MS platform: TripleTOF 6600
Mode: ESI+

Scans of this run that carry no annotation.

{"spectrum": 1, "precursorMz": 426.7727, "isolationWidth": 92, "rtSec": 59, "peaks": [[104.068,2.9],[122.080,61.5],[123.081,2.8],[249.050,25.3],[267.061,100.0],[268.063,9.0],[305.006,4.5],[388.135,36.9],[389.137,5.4],[421.203,3.0],[426.079,7.6],[439.215,13.2],[440.218,3.0],[442.052,10.3]]}

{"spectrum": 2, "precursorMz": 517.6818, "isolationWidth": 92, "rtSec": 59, "peaks": [[249.050,5.2],[267.061,40.1],[268.063,3.4],[289.043,100.0],[290.046,9.2],[555.093,54.4],[556.094,12.8],[557.077,25.1],[558.079,4.4]]}

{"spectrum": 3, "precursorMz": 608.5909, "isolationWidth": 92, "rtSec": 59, "peaks": [[267.060,5.1],[305.007,13.7],[311.023,8.2],[326.109,8.6],[569.023,6.4],[571.063,100.0],[572.065,17.1],[577.072,6.9],[586.028,34.6],[587.035,72.1],[588.037,14.2],[589.036,8.9],[593.043,10.1],[609.015,9.8]]}

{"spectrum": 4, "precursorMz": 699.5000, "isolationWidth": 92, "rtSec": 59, "peaks": [[267.060,62.5],[571.059,46.6],[586.027,64.4],[587.034,47.2],[608.007,96.8],[609.009,100.0],[610.013,34.0],[611.000,39.1],[623.970,98.6],[624.974,88.2],[630.950,52.6],[639.948,55.2],[640.952,95.5],[642.956,30.1]]}

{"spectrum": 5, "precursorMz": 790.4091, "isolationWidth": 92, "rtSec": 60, "peaks": [[289.041,2.5],[555.083,4.7],[557.072,5.7],[571.065,100.0],[572.066,15.5],[573.066,2.4],[640.949,2.1]]}

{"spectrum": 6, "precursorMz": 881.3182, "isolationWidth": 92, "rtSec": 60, "peaks": [[571.059,23.8],[572.064,22.0],[593.040,100.0],[594.042,24.2],[595.024,36.4],[609.010,86.5],[610.009,23.1],[611.001,22.6],[615.020,41.3],[623.976,32.9],[624.982,83.3],[630.992,41.3],[640.954,41.9],[646.960,27.4]]}

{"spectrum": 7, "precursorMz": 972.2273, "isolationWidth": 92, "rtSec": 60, "peaks": [[289.042,47.1],[608.003,38.0],[609.009,49.1],[662.929,37.3],[663.934,48.3],[664.932,68.6],[667.939,50.0],[668.941,100.0],[673.950,30.5],[674.957,64.4],[678.901,52.2],[684.910,54.0],[694.877,54.6],[960.922,43.9]]}

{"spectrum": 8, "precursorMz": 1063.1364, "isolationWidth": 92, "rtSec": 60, "peaks": [[267.059,22.5],[289.041,71.6],[326.113,60.8],[555.090,50.0],[557.079,10.4],[571.059,100.0],[572.062,18.5],[577.061,18.8],[579.054,19.1],[592.158,23.5],[601.039,16.0],[629.991,26.0],[630.993,12.2],[640.952,8.7]]}

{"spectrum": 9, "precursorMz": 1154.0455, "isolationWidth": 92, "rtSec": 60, "peaks": [[593.039,42.4],[609.008,100.0],[610.013,30.7],[624.977,32.3],[630.993,51.2],[652.970,40.9],[658.982,30.0],[668.943,30.8],[897.034,34.8],[913.007,52.4],[919.014,44.0],[921.011,32.9],[928.977,38.4],[934.988,58.3]]}

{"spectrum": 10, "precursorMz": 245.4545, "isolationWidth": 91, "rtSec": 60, "peaks": [[231.039,2.0],[249.053,48.6],[267.071,100.0],[268.063,3.2],[269.065,2.2],[289.041,8.7]]}

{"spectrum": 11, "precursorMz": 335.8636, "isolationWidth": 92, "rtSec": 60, "peaks": [[267.059,2.2],[281.047,6.7],[294.019,3.3],[297.078,4.6],[302.968,2.2],[305.008,13.2],[308.085,3.2],[309.027,2.6],[320.978,5.0],[326.109,100.0],[327.110,10.1],[337.980,2.7],[356.954,4.1]]}

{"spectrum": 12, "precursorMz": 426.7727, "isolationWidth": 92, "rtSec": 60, "peaks": [[104.068,2.1],[122.079,56.9],[123.082,2.2],[249.050,16.6],[267.061,100.0],[268.063,9.5],[305.006,2.1],[388.134,38.6],[389.137,5.5],[426.079,3.4],[439.215,4.9],[442.051,4.8]]}

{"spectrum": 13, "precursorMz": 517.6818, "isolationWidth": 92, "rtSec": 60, "peaks": [[249.051,16.7],[267.061,100.0],[268.063,8.5],[289.043,88.5],[290.045,8.0],[533.113,3.5],[555.093,48.8],[556.093,10.7],[557.077,18.0],[558.078,3.1]]}

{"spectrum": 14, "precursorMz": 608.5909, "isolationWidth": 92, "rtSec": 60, "peaks": [[122.079,6.6],[267.060,20.3],[305.008,11.5],[326.108,7.9],[569.022,5.8],[571.062,100.0],[572.066,16.4],[577.072,6.6],[586.027,41.4],[587.033,80.9],[588.036,15.3],[589.034,10.1],[593.042,7.0],[609.013,7.9]]}

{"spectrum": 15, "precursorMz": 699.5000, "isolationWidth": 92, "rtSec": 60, "peaks": [[249.047,27.2],[267.057,87.4],[557.073,40.6],[571.061,53.5],[586.025,100.0],[587.031,63.5],[608.004,99.9],[609.012,88.4],[611.007,30.3],[623.970,64.4],[624.980,66.3],[630.953,38.3],[639.941,43.2],[640.948,66.5]]}

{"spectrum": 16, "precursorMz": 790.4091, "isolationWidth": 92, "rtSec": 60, "peaks": [[267.059,5.1],[289.042,5.2],[555.083,8.9],[556.085,2.6],[557.074,8.6],[571.063,100.0],[572.065,14.8],[573.064,2.0]]}

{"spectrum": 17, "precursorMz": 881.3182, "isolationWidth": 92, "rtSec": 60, "peaks": [[571.060,23.6],[572.064,25.1],[593.040,100.0],[594.041,24.9],[595.023,37.5],[609.007,82.5],[610.009,22.3],[610.998,25.7],[615.020,41.3],[623.974,35.6],[624.981,92.1],[630.990,37.2],[640.953,51.2],[646.961,25.4]]}

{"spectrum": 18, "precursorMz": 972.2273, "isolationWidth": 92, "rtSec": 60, "peaks": [[289.040,37.3],[609.011,35.4],[662.930,38.4],[663.937,48.3],[664.932,56.8],[667.938,45.9],[668.940,100.0],[674.959,49.8],[678.899,61.6],[684.911,55.3],[690.924,34.7],[694.873,52.1],[944.954,35.0],[960.930,33.5]]}

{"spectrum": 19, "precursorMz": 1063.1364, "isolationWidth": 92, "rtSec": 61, "peaks": [[267.058,15.0],[289.042,89.0],[326.108,31.3],[571.059,22.3],[577.078,14.2],[579.058,20.4],[592.166,13.9],[601.034,55.4],[608.013,20.5],[625.993,21.2],[629.985,100.0],[630.999,12.6],[637.004,17.9],[652.978,13.5]]}

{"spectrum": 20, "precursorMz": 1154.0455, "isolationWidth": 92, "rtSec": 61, "peaks": [[593.037,27.1],[609.008,100.0],[624.979,30.3],[630.992,69.3],[637.004,25.6],[646.958,27.6],[652.971,36.2],[658.986,25.2],[668.941,41.8],[913.004,42.5],[919.018,46.0],[921.008,34.1],[928.983,38.0],[934.989,51.3]]}

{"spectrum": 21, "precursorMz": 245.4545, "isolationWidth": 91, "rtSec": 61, "peaks": [[249.052,40.7],[267.067,100.0],[268.067,4.2],[289.043,12.9]]}

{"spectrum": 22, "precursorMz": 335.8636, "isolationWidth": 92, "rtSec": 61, "peaks": [[281.048,2.4],[297.080,2.3],[305.011,5.0],[308.087,3.1],[326.113,100.0],[327.110,9.2]]}

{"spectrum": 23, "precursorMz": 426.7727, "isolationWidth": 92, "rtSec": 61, "peaks": [[122.080,57.2],[249.050,15.3],[267.061,100.0],[268.063,8.5],[305.006,5.5],[380.028,3.4],[388.135,57.7],[389.137,8.2],[410.102,4.4],[412.094,4.1],[426.080,16.8],[442.053,15.2],[443.055,2.5],[444.054,2.8]]}

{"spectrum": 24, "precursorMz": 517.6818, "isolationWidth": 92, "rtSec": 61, "peaks": [[267.060,5.2],[289.042,100.0],[290.046,8.9],[380.027,2.3],[555.094,53.3],[556.095,12.0],[557.078,13.9],[558.081,2.8]]}

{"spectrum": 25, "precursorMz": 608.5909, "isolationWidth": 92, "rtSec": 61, "peaks": [[305.008,11.2],[311.023,21.9],[326.107,7.8],[555.083,7.5],[557.074,14.4],[571.062,100.0],[572.065,17.2],[577.074,19.4],[579.058,9.4],[586.026,27.3],[587.034,55.0],[588.036,11.8],[593.042,25.1],[609.013,18.2]]}

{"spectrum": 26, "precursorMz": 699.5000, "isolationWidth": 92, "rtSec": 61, "peaks": [[155.077,43.4],[557.070,24.2],[571.059,25.0],[582.029,30.9],[586.023,40.0],[587.030,31.2],[604.011,31.2],[608.007,79.3],[609.007,100.0],[610.012,27.2],[611.003,34.7],[623.974,23.2],[624.976,59.6],[640.953,55.5]]}

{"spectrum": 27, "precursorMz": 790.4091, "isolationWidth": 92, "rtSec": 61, "peaks": [[119.100,2.7],[155.078,8.2],[157.076,2.6],[289.039,2.3],[326.106,2.6],[440.152,2.4],[442.149,3.6],[555.085,3.5],[557.072,2.3],[571.062,100.0],[572.063,18.3],[573.064,2.4],[640.954,5.6],[642.947,2.4]]}

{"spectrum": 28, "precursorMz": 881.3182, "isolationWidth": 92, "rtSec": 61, "peaks": [[577.069,18.2],[593.043,100.0],[594.042,19.0],[595.028,18.3],[599.053,22.4],[609.010,51.0],[615.023,55.6],[624.982,33.6],[629.989,18.8],[630.993,47.4],[637.004,19.6],[646.961,27.7],[652.977,19.4],[662.931,14.7]]}

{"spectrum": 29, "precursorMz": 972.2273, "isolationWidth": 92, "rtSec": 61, "peaks": [[326.109,54.9],[555.095,37.6],[592.160,34.9],[608.005,46.3],[609.017,60.2],[663.933,45.8],[664.935,41.6],[667.938,46.7],[668.943,100.0],[674.958,67.0],[678.903,33.8],[683.911,36.8],[684.912,75.5],[690.925,48.6]]}

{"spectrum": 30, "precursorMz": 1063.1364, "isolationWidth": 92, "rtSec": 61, "peaks": [[119.101,17.4],[155.078,19.8],[289.044,36.7],[326.107,100.0],[327.114,12.4],[555.094,31.5],[577.072,10.4],[592.161,58.4],[593.167,12.0],[601.032,24.9],[608.012,13.7],[629.990,50.8],[630.991,19.6],[1035.371,10.5]]}

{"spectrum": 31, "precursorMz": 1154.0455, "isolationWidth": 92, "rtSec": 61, "peaks": [[326.107,86.2],[592.164,82.3],[609.004,44.6],[630.996,75.4],[637.006,66.1],[652.968,100.0],[658.981,49.9],[667.938,42.8],[668.942,71.0],[913.011,56.6],[919.024,81.3],[921.003,44.9],[925.026,40.6],[934.991,88.3]]}

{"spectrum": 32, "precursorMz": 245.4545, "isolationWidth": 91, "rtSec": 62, "peaks": [[249.053,43.1],[250.056,2.2],[267.067,100.0],[268.068,3.6],[289.042,11.6]]}

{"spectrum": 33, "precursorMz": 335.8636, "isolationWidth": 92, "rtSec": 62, "peaks": [[160.130,3.4],[281.048,16.3],[282.048,4.3],[289.036,3.7],[293.237,3.6],[297.082,12.0],[305.007,19.9],[308.087,6.4],[309.028,3.5],[311.022,3.9],[320.979,6.1],[326.109,100.0],[327.110,11.4],[356.956,6.0]]}

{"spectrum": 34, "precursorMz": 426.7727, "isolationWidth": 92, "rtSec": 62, "peaks": [[122.079,60.0],[249.050,17.7],[267.061,100.0],[268.062,9.1],[305.007,7.1],[388.134,34.0],[389.136,4.8],[410.101,4.9],[412.092,4.3],[426.079,18.4],[441.046,2.9],[442.052,16.6],[443.053,2.9],[444.054,3.1]]}

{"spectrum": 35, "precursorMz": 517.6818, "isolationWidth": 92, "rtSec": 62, "peaks": [[267.061,36.9],[268.062,3.5],[289.043,100.0],[290.046,8.3],[500.242,2.2],[555.094,55.0],[556.092,12.5],[557.077,20.5],[558.077,3.8]]}

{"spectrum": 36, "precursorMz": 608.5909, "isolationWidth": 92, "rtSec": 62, "peaks": [[267.059,5.9],[305.007,10.8],[311.023,12.7],[571.062,100.0],[572.064,16.3],[577.073,15.1],[579.053,8.3],[586.027,28.2],[587.033,53.8],[588.035,10.1],[589.033,6.2],[593.042,20.9],[608.006,6.7],[609.013,14.3]]}

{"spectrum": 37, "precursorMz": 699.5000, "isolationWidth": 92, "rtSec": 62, "peaks": [[557.072,33.1],[571.062,42.1],[586.025,53.4],[587.029,36.4],[593.035,27.1],[608.008,75.5],[609.007,100.0],[610.013,23.0],[611.003,39.2],[623.971,63.3],[624.978,81.6],[630.978,22.9],[640.952,40.6],[662.930,28.1]]}

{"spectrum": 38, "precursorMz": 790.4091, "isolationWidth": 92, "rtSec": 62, "peaks": [[289.041,4.0],[555.078,6.5],[557.067,6.1],[571.061,100.0],[572.063,16.8],[573.066,2.2],[640.950,6.1],[642.955,3.3],[646.953,2.3],[662.923,2.3],[694.875,2.3]]}

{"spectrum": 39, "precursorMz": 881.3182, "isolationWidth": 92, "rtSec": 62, "peaks": [[577.066,18.8],[579.052,18.0],[593.038,100.0],[594.040,21.5],[595.024,24.3],[599.053,23.3],[609.007,56.3],[615.021,52.5],[624.978,34.1],[629.987,19.8],[630.990,38.5],[637.005,21.1],[646.960,21.1],[652.973,15.6]]}

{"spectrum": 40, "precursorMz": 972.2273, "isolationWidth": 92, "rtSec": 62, "peaks": [[289.041,36.6],[629.993,23.3],[662.927,20.6],[663.938,31.6],[664.927,24.7],[667.936,57.0],[668.940,100.0],[669.943,22.7],[673.952,27.3],[674.952,64.1],[678.897,36.2],[683.909,25.0],[684.912,52.0],[690.924,32.6]]}

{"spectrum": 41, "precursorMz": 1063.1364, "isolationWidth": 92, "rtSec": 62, "peaks": [[289.040,97.7],[326.105,75.1],[555.095,48.7],[571.061,19.0],[577.071,28.2],[579.059,28.8],[592.164,42.7],[593.046,26.2],[601.035,55.2],[625.990,23.5],[629.988,100.0],[630.988,32.6],[674.947,19.2],[903.070,19.5]]}

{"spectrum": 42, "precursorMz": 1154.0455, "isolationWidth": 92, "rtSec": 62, "peaks": [[593.042,38.8],[609.008,80.8],[615.022,44.8],[630.988,83.6],[637.002,70.3],[652.973,100.0],[658.989,54.2],[668.939,56.8],[897.036,40.1],[913.013,55.2],[919.025,78.1],[921.006,52.5],[927.012,52.0],[934.987,63.2]]}

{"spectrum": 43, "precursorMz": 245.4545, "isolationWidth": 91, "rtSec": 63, "peaks": [[249.051,32.5],[250.054,2.5],[267.066,100.0],[268.067,5.3],[289.043,12.6]]}

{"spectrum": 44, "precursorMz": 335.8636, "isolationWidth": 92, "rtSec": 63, "peaks": [[160.129,5.2],[281.049,22.2],[282.049,5.2],[293.240,6.0],[297.079,15.4],[299.069,5.8],[305.008,31.1],[308.086,8.9],[311.022,8.4],[320.979,6.6],[323.017,4.9],[326.110,100.0],[327.110,10.0],[356.955,11.0]]}

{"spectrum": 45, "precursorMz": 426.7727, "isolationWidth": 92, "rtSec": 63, "peaks": [[122.080,58.5],[249.050,18.8],[267.060,100.0],[268.063,8.6],[305.008,9.2],[388.134,22.1],[410.102,6.8],[412.093,5.6],[426.081,25.9],[427.083,3.7],[442.053,19.9],[443.054,3.1],[444.053,3.1],[448.061,3.3]]}

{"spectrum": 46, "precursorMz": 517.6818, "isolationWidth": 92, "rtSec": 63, "peaks": [[122.079,2.0],[249.050,4.3],[267.060,26.8],[268.063,2.5],[289.043,100.0],[290.045,8.9],[380.028,2.2],[441.044,2.8],[500.239,3.8],[555.093,53.8],[556.094,12.2],[557.075,20.8],[558.078,3.8]]}

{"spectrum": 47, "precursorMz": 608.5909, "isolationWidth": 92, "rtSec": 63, "peaks": [[305.008,12.7],[311.023,18.9],[571.063,100.0],[572.066,17.1],[577.073,19.5],[579.055,12.0],[586.026,23.8],[587.033,39.7],[588.036,8.6],[593.042,32.2],[599.057,7.9],[608.005,7.1],[609.013,18.7],[615.025,8.8]]}

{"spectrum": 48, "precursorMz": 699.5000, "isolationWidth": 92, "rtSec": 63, "peaks": [[571.055,25.0],[586.025,21.3],[593.033,27.9],[595.018,23.8],[608.009,61.0],[609.007,100.0],[611.002,33.2],[615.013,22.1],[623.975,53.5],[624.977,79.8],[630.987,20.5],[640.953,26.4],[646.958,35.3],[662.932,32.8]]}

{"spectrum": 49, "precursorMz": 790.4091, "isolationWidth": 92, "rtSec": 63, "peaks": [[289.044,13.9],[555.091,11.4],[557.074,9.2],[571.062,100.0],[572.065,13.8],[630.989,23.4],[632.973,7.0],[640.954,18.4],[641.948,7.6],[645.955,7.2],[646.961,14.1],[652.961,7.4],[662.926,12.1],[678.906,9.0]]}

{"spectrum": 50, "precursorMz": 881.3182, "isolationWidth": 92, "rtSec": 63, "peaks": [[593.038,100.0],[595.030,22.5],[599.054,37.1],[601.036,22.2],[609.007,57.7],[615.021,82.6],[617.004,22.8],[621.031,23.6],[624.977,25.9],[629.989,30.8],[630.988,64.9],[637.004,49.1],[646.960,36.7],[652.974,42.0]]}

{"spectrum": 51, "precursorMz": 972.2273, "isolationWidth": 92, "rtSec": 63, "peaks": [[289.041,38.0],[629.998,27.1],[663.930,28.7],[667.939,57.1],[668.940,100.0],[669.945,29.5],[670.944,24.9],[673.949,38.3],[674.953,73.0],[675.958,24.6],[680.973,25.2],[684.909,54.6],[690.919,45.4],[706.897,24.3]]}

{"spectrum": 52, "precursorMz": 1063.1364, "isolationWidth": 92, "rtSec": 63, "peaks": [[289.040,61.1],[601.035,44.9],[629.986,100.0],[630.993,37.7],[637.000,21.3],[652.980,21.4],[674.955,20.2],[684.905,16.7],[956.965,20.1],[962.978,16.9],[972.948,17.9],[978.945,21.4],[982.912,16.8],[994.910,16.3]]}

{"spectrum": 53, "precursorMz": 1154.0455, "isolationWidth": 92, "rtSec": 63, "peaks": [[289.041,30.5],[601.033,28.5],[629.988,34.6],[630.985,37.4],[636.990,33.8],[643.007,35.6],[652.971,73.8],[653.969,25.5],[658.981,100.0],[668.943,43.2],[919.010,42.4],[921.002,45.1],[934.997,74.6],[935.990,30.7]]}

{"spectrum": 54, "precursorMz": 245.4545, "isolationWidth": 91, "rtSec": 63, "peaks": [[249.051,29.6],[250.052,2.5],[267.063,100.0],[268.066,7.6],[289.043,15.6]]}

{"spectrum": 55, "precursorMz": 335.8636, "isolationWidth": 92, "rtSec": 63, "peaks": [[160.130,10.9],[281.050,42.7],[282.048,12.0],[297.079,33.0],[299.064,12.2],[304.153,10.9],[305.008,48.5],[308.085,19.5],[309.236,13.2],[311.023,18.6],[320.979,10.5],[326.109,100.0],[327.112,10.3],[356.955,17.4]]}

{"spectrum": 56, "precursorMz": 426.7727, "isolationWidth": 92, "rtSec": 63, "peaks": [[122.079,59.0],[249.050,16.6],[267.061,100.0],[268.062,8.9],[305.006,15.0],[388.134,29.4],[410.102,11.7],[412.093,11.0],[421.178,5.7],[426.080,46.9],[427.082,6.2],[441.046,6.0],[442.053,31.3],[448.063,5.9]]}

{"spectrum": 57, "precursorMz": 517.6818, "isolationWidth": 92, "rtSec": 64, "peaks": [[122.079,5.9],[267.061,29.2],[289.042,100.0],[290.045,9.8],[441.046,5.7],[441.797,5.1],[448.056,5.8],[464.029,4.4],[495.971,4.2],[500.240,4.0],[555.090,57.0],[556.088,10.5],[557.075,25.5],[558.071,4.3]]}

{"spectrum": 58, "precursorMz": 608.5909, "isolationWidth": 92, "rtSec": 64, "peaks": [[305.009,10.3],[311.023,19.9],[571.063,100.0],[572.064,19.2],[577.071,22.0],[579.058,11.9],[586.026,24.2],[587.034,38.5],[593.040,42.8],[594.041,7.9],[599.055,11.4],[609.010,18.3],[615.024,14.4],[630.996,10.6]]}

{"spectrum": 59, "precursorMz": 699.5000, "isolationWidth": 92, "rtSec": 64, "peaks": [[593.032,28.1],[595.016,40.0],[608.004,44.2],[609.008,100.0],[610.014,29.5],[615.019,38.8],[623.971,94.0],[624.979,81.9],[640.954,33.7],[645.954,37.8],[646.958,33.9],[662.932,63.6],[668.940,45.8],[674.950,45.9]]}

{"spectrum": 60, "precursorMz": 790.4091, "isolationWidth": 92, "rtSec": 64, "peaks": [[155.080,15.1],[289.040,12.8],[571.060,100.0],[572.069,15.2],[630.990,38.4],[631.989,11.4],[640.955,25.0],[646.959,18.9],[661.922,14.6],[662.925,20.0],[668.933,18.0],[678.908,19.0],[690.926,11.3],[790.380,17.4]]}

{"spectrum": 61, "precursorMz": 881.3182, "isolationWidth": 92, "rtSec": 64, "peaks": [[593.040,95.2],[599.051,42.5],[601.033,28.0],[609.008,52.4],[615.022,100.0],[617.002,28.6],[621.034,23.4],[624.981,21.8],[629.989,31.2],[630.996,78.6],[637.002,69.5],[646.960,35.2],[652.974,61.4],[658.987,32.3]]}

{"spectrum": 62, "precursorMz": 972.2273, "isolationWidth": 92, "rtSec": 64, "peaks": [[289.043,30.8],[601.033,20.9],[629.983,46.0],[667.938,46.2],[668.942,78.5],[669.949,33.7],[673.950,28.1],[674.954,100.0],[680.973,38.7],[684.912,50.6],[690.924,32.9],[706.900,24.2],[955.959,20.9],[978.954,24.3]]}

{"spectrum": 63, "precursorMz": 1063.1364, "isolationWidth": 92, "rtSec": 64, "peaks": [[119.102,21.3],[155.076,27.0],[289.039,73.7],[601.033,49.8],[622.033,20.8],[629.989,100.0],[630.992,42.1],[652.961,21.3],[658.985,24.5],[674.953,31.0],[690.933,23.9],[972.953,20.2],[994.925,22.0],[1000.937,21.6]]}

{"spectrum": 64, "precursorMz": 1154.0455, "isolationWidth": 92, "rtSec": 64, "peaks": [[601.031,50.1],[629.981,80.5],[630.997,63.8],[637.005,54.6],[638.994,42.2],[652.972,87.1],[658.983,100.0],[667.933,60.8],[674.948,45.8],[912.999,43.3],[919.022,48.2],[920.012,42.8],[921.003,84.7],[934.982,86.4]]}

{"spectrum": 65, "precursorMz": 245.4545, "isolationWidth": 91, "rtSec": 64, "peaks": [[223.061,2.6],[249.051,28.7],[250.053,2.8],[267.062,100.0],[268.064,8.2],[289.042,15.9]]}

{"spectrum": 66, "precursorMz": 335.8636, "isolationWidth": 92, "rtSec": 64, "peaks": [[160.130,23.7],[281.049,100.0],[282.050,25.0],[297.079,65.2],[298.080,17.7],[299.069,24.0],[304.154,28.4],[305.007,83.0],[308.085,30.1],[309.234,35.1],[311.023,24.7],[317.074,19.5],[326.107,81.3],[356.956,25.2]]}

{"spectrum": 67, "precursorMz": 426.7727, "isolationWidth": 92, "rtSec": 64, "peaks": [[122.079,67.5],[249.051,27.3],[267.061,100.0],[268.063,9.4],[305.007,27.5],[388.136,17.1],[410.103,20.1],[412.093,15.4],[421.179,11.8],[426.081,75.1],[427.082,10.7],[442.051,44.4],[448.060,13.3],[464.035,9.3]]}

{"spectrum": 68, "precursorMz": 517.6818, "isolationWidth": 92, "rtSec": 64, "peaks": [[122.079,5.6],[267.060,33.9],[289.043,100.0],[290.045,9.1],[441.043,6.8],[441.798,7.8],[445.793,5.3],[448.059,8.0],[464.028,6.1],[479.999,5.3],[555.089,53.8],[556.096,13.6],[557.074,24.8],[558.081,4.2]]}

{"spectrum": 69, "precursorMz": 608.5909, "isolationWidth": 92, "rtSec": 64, "peaks": [[305.009,11.8],[311.024,20.7],[571.064,100.0],[572.066,18.2],[577.076,23.5],[579.054,15.7],[586.026,23.7],[587.032,37.6],[593.043,47.1],[599.054,12.6],[609.012,23.7],[615.026,17.8],[629.988,9.8],[630.994,12.8]]}

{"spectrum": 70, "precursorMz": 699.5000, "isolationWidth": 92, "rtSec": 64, "peaks": [[155.080,20.6],[595.023,25.5],[608.005,52.4],[609.012,100.0],[610.006,24.7],[610.996,24.1],[615.020,28.8],[623.971,60.4],[624.980,61.4],[630.982,34.1],[645.953,28.3],[646.961,33.3],[668.940,37.5],[674.958,32.0]]}

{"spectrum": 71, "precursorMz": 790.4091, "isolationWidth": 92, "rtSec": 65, "peaks": [[289.038,21.6],[571.064,100.0],[630.992,42.0],[638.982,21.6],[640.964,20.8],[646.955,41.7],[652.962,24.4],[662.921,27.1],[668.936,32.1],[674.953,22.8],[677.900,23.4],[678.893,20.8],[684.904,24.2],[812.364,21.3]]}

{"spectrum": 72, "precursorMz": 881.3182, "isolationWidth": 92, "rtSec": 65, "peaks": [[593.038,73.6],[599.050,31.1],[601.035,26.2],[609.007,61.8],[615.023,100.0],[617.001,27.5],[621.029,31.7],[624.979,24.2],[630.993,73.1],[637.002,60.3],[646.960,35.2],[652.970,60.7],[658.984,40.0],[890.430,46.9]]}

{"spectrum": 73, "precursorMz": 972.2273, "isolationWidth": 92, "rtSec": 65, "peaks": [[289.040,40.6],[629.984,38.0],[663.934,30.3],[664.985,29.4],[667.938,33.4],[668.943,94.2],[673.951,45.8],[674.956,100.0],[675.957,32.9],[680.966,30.0],[684.917,61.7],[690.925,58.0],[941.004,28.8],[962.985,44.5]]}

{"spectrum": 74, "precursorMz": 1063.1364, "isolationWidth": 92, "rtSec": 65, "peaks": [[289.046,33.8],[601.037,38.9],[629.987,100.0],[637.002,21.6],[643.021,20.5],[645.007,16.4],[658.992,22.1],[668.931,21.2],[674.957,23.3],[684.909,20.1],[962.985,30.5],[972.988,20.5],[978.961,31.6],[994.918,21.9]]}

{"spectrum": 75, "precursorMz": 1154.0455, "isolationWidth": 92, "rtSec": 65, "peaks": [[289.039,42.6],[601.042,69.2],[629.986,68.4],[630.992,78.8],[636.994,67.1],[644.998,43.8],[645.968,43.8],[651.965,39.0],[652.974,100.0],[658.979,85.6],[668.943,70.4],[669.954,41.1],[927.023,67.9],[934.993,82.7]]}

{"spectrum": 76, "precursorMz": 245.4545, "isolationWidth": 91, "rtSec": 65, "peaks": [[223.061,2.9],[249.051,33.5],[250.053,3.1],[267.062,100.0],[268.063,8.3],[289.043,16.7]]}

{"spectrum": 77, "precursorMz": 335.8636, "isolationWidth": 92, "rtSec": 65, "peaks": [[160.130,53.3],[281.048,100.0],[282.049,22.3],[297.080,67.7],[299.074,22.6],[304.155,66.2],[305.008,95.4],[308.086,32.1],[309.238,77.3],[311.023,26.7],[320.979,20.1],[323.015,19.2],[326.108,86.4],[356.959,33.6]]}

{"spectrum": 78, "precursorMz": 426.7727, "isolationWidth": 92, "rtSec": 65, "peaks": [[122.079,62.4],[249.050,19.3],[267.060,100.0],[268.063,9.0],[305.006,16.8],[388.134,34.8],[410.102,14.0],[412.093,10.4],[426.080,53.7],[427.082,7.2],[441.047,5.6],[442.050,29.5],[443.054,5.2],[448.060,8.0]]}

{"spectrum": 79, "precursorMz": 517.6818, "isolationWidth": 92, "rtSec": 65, "peaks": [[122.079,5.2],[249.047,5.0],[267.060,15.9],[289.042,100.0],[290.045,9.6],[441.043,6.1],[441.795,8.0],[445.791,5.5],[479.998,6.9],[526.294,9.0],[555.092,61.5],[556.091,16.6],[557.075,34.5],[558.076,5.1]]}

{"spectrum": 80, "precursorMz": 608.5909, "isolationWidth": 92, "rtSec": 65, "peaks": [[305.007,10.9],[311.023,20.1],[559.895,10.4],[571.059,100.0],[572.066,18.1],[577.074,19.2],[579.055,14.3],[586.027,23.5],[587.030,39.6],[593.043,45.5],[599.056,10.4],[609.010,24.0],[615.021,17.0],[630.992,12.7]]}

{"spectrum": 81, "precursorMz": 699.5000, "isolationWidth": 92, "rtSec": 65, "peaks": [[595.019,33.7],[608.007,41.3],[609.006,100.0],[615.018,33.1],[623.972,73.1],[624.972,77.6],[625.983,31.2],[630.978,30.2],[645.949,48.4],[646.958,39.9],[658.983,41.7],[662.932,44.6],[668.944,56.5],[674.957,48.1]]}

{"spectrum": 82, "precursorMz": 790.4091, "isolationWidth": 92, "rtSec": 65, "peaks": [[289.045,18.9],[571.056,100.0],[572.060,17.8],[630.987,34.4],[646.946,30.3],[648.951,17.8],[652.966,20.4],[661.920,21.5],[662.927,23.5],[668.936,36.9],[674.950,18.1],[678.904,19.7],[684.909,25.2],[790.368,18.6]]}

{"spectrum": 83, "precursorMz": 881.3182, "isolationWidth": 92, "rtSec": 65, "peaks": [[593.038,86.1],[595.022,31.8],[601.039,30.9],[609.008,71.7],[615.019,100.0],[621.032,37.2],[624.982,32.2],[629.988,29.9],[630.988,65.5],[637.006,76.4],[646.962,38.4],[652.971,70.1],[658.981,46.8],[890.433,50.9]]}

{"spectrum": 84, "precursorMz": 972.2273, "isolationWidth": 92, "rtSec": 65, "peaks": [[289.041,51.4],[629.987,52.9],[663.933,35.0],[667.934,47.1],[668.938,88.9],[669.947,32.6],[673.950,63.6],[674.960,100.0],[680.969,51.0],[684.913,62.5],[690.923,80.9],[942.980,36.5],[962.986,33.1],[972.942,34.6]]}

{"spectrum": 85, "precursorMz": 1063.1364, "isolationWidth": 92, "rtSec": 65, "peaks": [[289.043,34.6],[601.035,47.3],[602.042,18.9],[629.987,100.0],[630.996,23.5],[637.004,20.3],[651.975,19.9],[652.970,24.3],[680.959,21.9],[690.923,27.1],[962.968,19.7],[969.965,23.5],[979.955,18.1],[994.916,21.6]]}

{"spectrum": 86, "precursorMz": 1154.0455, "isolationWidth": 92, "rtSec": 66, "peaks": [[289.043,38.8],[601.032,47.9],[629.988,82.5],[630.990,45.9],[636.997,82.0],[644.999,45.9],[652.970,85.2],[658.976,100.0],[664.998,47.7],[667.934,57.7],[668.940,65.6],[905.034,43.1],[919.024,83.6],[934.980,44.5]]}

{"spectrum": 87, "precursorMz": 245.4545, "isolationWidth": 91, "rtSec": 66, "peaks": [[223.061,2.4],[249.051,30.7],[250.054,2.8],[267.062,100.0],[268.065,8.0],[289.043,13.8]]}

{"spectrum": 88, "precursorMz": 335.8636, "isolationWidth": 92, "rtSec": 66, "peaks": [[160.130,66.5],[281.048,58.6],[282.048,14.6],[297.080,38.6],[299.065,15.2],[304.155,66.9],[305.008,61.6],[308.087,18.7],[309.236,100.0],[310.238,16.0],[311.024,15.4],[320.979,14.3],[326.109,56.9],[356.957,18.9]]}

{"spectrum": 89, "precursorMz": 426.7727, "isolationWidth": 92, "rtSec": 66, "peaks": [[122.079,63.2],[249.050,17.0],[267.061,100.0],[268.064,9.0],[305.007,22.4],[326.988,6.8],[388.134,34.4],[410.102,17.4],[412.094,13.9],[426.081,63.9],[427.081,9.5],[441.047,8.2],[442.050,40.1],[448.060,11.0]]}

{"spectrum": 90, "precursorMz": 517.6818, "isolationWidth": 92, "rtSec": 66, "peaks": [[267.060,21.4],[289.042,100.0],[290.045,11.1],[441.047,6.1],[441.795,6.8],[445.794,4.5],[448.056,4.7],[479.996,5.5],[526.293,10.6],[548.277,5.0],[555.090,63.9],[556.090,16.1],[557.076,35.1],[558.078,6.9]]}

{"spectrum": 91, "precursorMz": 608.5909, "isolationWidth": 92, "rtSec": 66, "peaks": [[305.007,10.7],[311.024,16.3],[571.062,100.0],[572.065,20.4],[577.070,21.2],[579.053,13.6],[586.028,25.3],[587.032,37.7],[593.043,39.4],[599.057,10.7],[608.007,9.0],[609.010,21.7],[615.024,15.3],[630.995,12.0]]}
